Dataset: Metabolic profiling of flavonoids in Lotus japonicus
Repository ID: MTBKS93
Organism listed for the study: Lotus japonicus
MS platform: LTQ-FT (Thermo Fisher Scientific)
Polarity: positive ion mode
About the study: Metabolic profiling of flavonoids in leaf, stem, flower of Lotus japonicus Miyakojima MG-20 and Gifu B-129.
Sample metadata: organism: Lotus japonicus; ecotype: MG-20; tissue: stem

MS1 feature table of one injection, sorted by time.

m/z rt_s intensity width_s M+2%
407.4943 3079 2.1e4 44 -
408.4928 3079 2.1e4 34 -
610.2705 3079 1.7e4 87 -
311.9950 3079 1.3e4 18 -
408.4887 3079 1.2e4 24 -
405.7097 3079 1.2e4 70 -
380.0322 3079 1.1e4 42 -
1101.6298 3079 1.1e4 37 -
407.4900 3079 9.7e3 44 -
406.4959 3079 8.7e3 57 -
203.0951 3079 7.4e3 90 -
235.1788 3079 7.0e3 16 -
1101.8599 3079 5.4e3 24 -
203.0926 3079 5.3e3 95 -
272.3308 3079 4.0e3 67 -
409.4894 3083 1.0e4 27 -
482.9813 3083 6.3e3 27 -
409.4914 3086 1.1e4 61 -
810.3755 3086 4.3e3 54 -
367.2300 3089 1.4e4 29 -
367.2372 3089 1.3e4 18 -
551.8509 3089 1.2e4 105 -
762.2111 3089 1.1e4 18 -
270.3081 3089 8.3e3 38 -
407.9960 3089 8.2e3 35 -
1104.6615 3089 8.0e3 25 -
270.1407 3089 7.7e3 33 -
551.8552 3089 7.6e3 31 -
406.4907 3089 6.6e3 55 -
270.1391 3089 6.6e3 37 -
271.6652 3089 6.5e3 48 -
813.9714 3089 4.4e3 24 -
814.9492 3091 3.8e3 36 -
822.9755 3094 1.2e4 53 -
1087.6776 3094 9.0e3 28 -
275.4272 3094 3.2e3 23 -
610.2607 3109 3.1e3 26 -
275.4211 3109 2.7e3 35 -
841.3502 3111 6.9e3 45 -
559.8631 3111 5.3e3 40 -
821.9062 3114 6.8e3 61 -
816.9470 3114 3.4e3 26 -
608.2670 3121 4.2e3 13 -
235.1805 3125 2.7e4 93 -
420.6874 3125 6.8e3 26 -
680.6327 3125 5.4e3 36 -
819.4150 3125 5.1e3 31 -
202.6048 3125 3.4e3 26 -
674.1301 3128 8.6e3 27 -
842.3493 3128 5.6e3 24 -
1101.8553 3128 5.1e3 46 -
559.3611 3131 7.2e3 93 -
270.3073 3131 5.8e3 70 -
672.1327 3131 5.5e3 24 -
309.9976 3135 1.5e4 30 -
810.8783 3135 5.8e3 159 -
1163.6593 3135 5.0e3 45 -
405.7101 3138 1.1e4 72 -
420.6881 3138 8.8e3 92 -
203.0950 3138 7.4e3 66 -
407.9961 3138 6.0e3 83 -
812.4185 3141 1.7e4 98 -
561.8394 3141 1.2e4 135 -
1141.6581 3141 1.1e4 27 -
367.5639 3141 8.7e3 53 -
821.4047 3141 8.1e3 24 -
1103.2144 3141 7.0e3 79 -
270.3043 3141 6.8e3 70 -
813.9714 3141 6.0e3 51 -
1101.5274 3141 5.6e3 54 -
309.9976 3148 1.6e4 21 -
272.3315 3152 4.1e3 28 -
367.2364 3155 6.1e3 18 -
562.3394 3155 4.3e3 25 -
308.0004 3157 2.5e4 32 -
376.0379 3157 1.2e4 26 -
607.2649 3157 1.0e4 129 -
855.4902 3157 6.2e3 69 -
842.8524 3157 5.7e3 49 -
275.4242 3157 4.9e3 124 -
275.4263 3157 3.5e3 26 -
420.9390 3160 5.9e3 74 -
421.1889 3160 5.8e3 28 -
420.6827 3160 3.4e3 75 -
275.6751 3160 2.9e3 28 -
859.9844 3163 6.5e3 61 -
841.3510 3166 1.1e4 181 -
1030.3893 3166 1.1e4 31 -
420.9344 3166 3.3e3 25 -
811.8939 3170 5.8e3 83 -
821.9066 3170 5.4e3 55 -
1101.8566 3173 6.3e3 24 -
1361.1958 3177 4.1e3 19 -
308.0006 3181 1.6e4 21 -
409.9935 3181 3.8e3 43 -
1139.6057 3185 4.6e3 52 -
841.8529 3188 8.4e3 161 -
1217.5534 3188 7.7e3 26 -
582.3095 3188 5.2e3 15 -
309.9976 3194 1.7e4 34 -
235.1804 3200 1.8e4 17 -
203.0952 3200 7.0e3 36 -
1120.6853 3200 3.9e3 26 -
405.7129 3204 6.0e3 24 -
907.9140 3204 5.1e3 37 -
1101.8296 3204 3.5e3 23 -
421.1873 3206 5.2e3 58 -
552.3528 3206 3.5e3 18 -
275.6753 3209 3.5e3 27 -
811.3957 3212 2.3e4 189 -
1087.6800 3212 1.1e4 23 -
367.2373 3212 1.1e4 43 -
270.3083 3212 5.5e3 24 -
410.4894 3212 5.0e3 184 -
406.4912 3212 4.5e3 33 -
559.8700 3212 4.0e3 25 -
376.0380 3214 2.2e4 37 -
551.3434 3214 1.6e4 185 -
1164.6216 3214 1.4e4 17 -
817.9658 3214 1.1e4 54 -
367.2334 3214 9.5e3 98 -
820.9561 3214 7.5e3 76 -
1133.1525 3214 7.3e3 23 -
270.1412 3214 7.2e3 65 -
680.6323 3214 6.4e3 68 -
814.9497 3214 4.8e3 26 -
272.3306 3214 4.1e3 27 -
378.0353 3217 2.6e4 13 -
409.4915 3217 1.3e4 72 -
1101.6301 3217 1.1e4 26 -
1124.6375 3217 1.0e4 184 -
407.9958 3217 6.7e3 98 -
812.9191 3217 6.0e3 162 -
551.3675 3217 4.0e3 62 -
235.1804 3219 2.5e4 46 -
821.4051 3219 8.2e3 67 -
819.9632 3219 8.1e3 101 -
203.0950 3219 7.3e3 35 -
482.9808 3219 6.8e3 27 -
420.9391 3219 6.1e3 145 -
305.1433 3223 1.0e4 46 -
609.2586 3223 6.6e3 59 -
842.8501 3231 4.7e3 29 -
676.1275 3234 5.5e3 24 -
680.8828 3234 4.3e3 59 -
305.1421 3238 1.0e4 37 -
855.5024 3238 5.1e3 13 -
1133.6527 3241 7.8e3 77 -
407.9984 3241 6.7e3 38 -
561.8461 3241 5.6e3 51 -
1245.5726 3241 4.6e3 32 -
203.0953 3244 7.7e3 28 -
270.1401 3244 7.0e3 33 -
1361.1944 3244 6.4e3 95 -
821.9066 3246 7.0e3 65 -
1101.5278 3246 5.1e3 78 -
270.3054 3246 5.1e3 61 -
421.1895 3246 4.9e3 41 -
552.3525 3246 4.4e3 15 -
409.4914 3249 1.4e4 69 -
562.3407 3249 8.4e3 83 -
270.1388 3249 7.9e3 50 -
406.4980 3249 7.5e3 48 -
275.4263 3249 5.7e3 85 -
420.6828 3249 5.1e3 20 -
814.9491 3249 4.9e3 41 -
271.6623 3249 4.3e3 98 -
559.3690 3249 4.1e3 27 -
1225.6319 3255 4.7e3 39 -
1120.6847 3259 2.9e3 30 -
272.3306 3261 3.8e3 18 -
550.8668 3268 4.3e3 61 -
843.8762 3270 7.0e3 48 -
308.0005 3274 2.7e4 14 -
235.1804 3274 2.6e4 24 -
305.1438 3274 9.3e3 40 -
420.6908 3274 5.3e3 23 -
818.9439 3276 3.3e3 39 -
842.3517 3282 8.5e3 21 -
854.9681 3282 4.8e3 27 -
235.1805 3285 2.8e4 28 -
409.4869 3285 8.4e3 21 -
1048.2308 3285 6.5e3 43 -
408.4930 3289 2.4e4 109 -
818.9132 3289 2.1e4 52 -
304.6383 3289 1.9e4 87 -
405.4549 3289 1.9e4 253 -
480.9839 3289 1.7e4 22 -
407.4903 3289 1.3e4 79 -
1119.6825 3289 1.1e4 59 -
270.1393 3289 1.0e4 21 -
1029.8906 3289 9.9e3 83 -
482.9816 3289 9.4e3 34 -
270.1413 3289 9.1e3 24 -
1217.5542 3289 8.9e3 76 -
405.7056 3289 7.8e3 110 -
272.3267 3289 6.5e3 59 -
810.4488 3289 5.8e3 40 -
1121.7300 3289 5.3e3 36 -
816.9471 3289 5.1e3 46 -
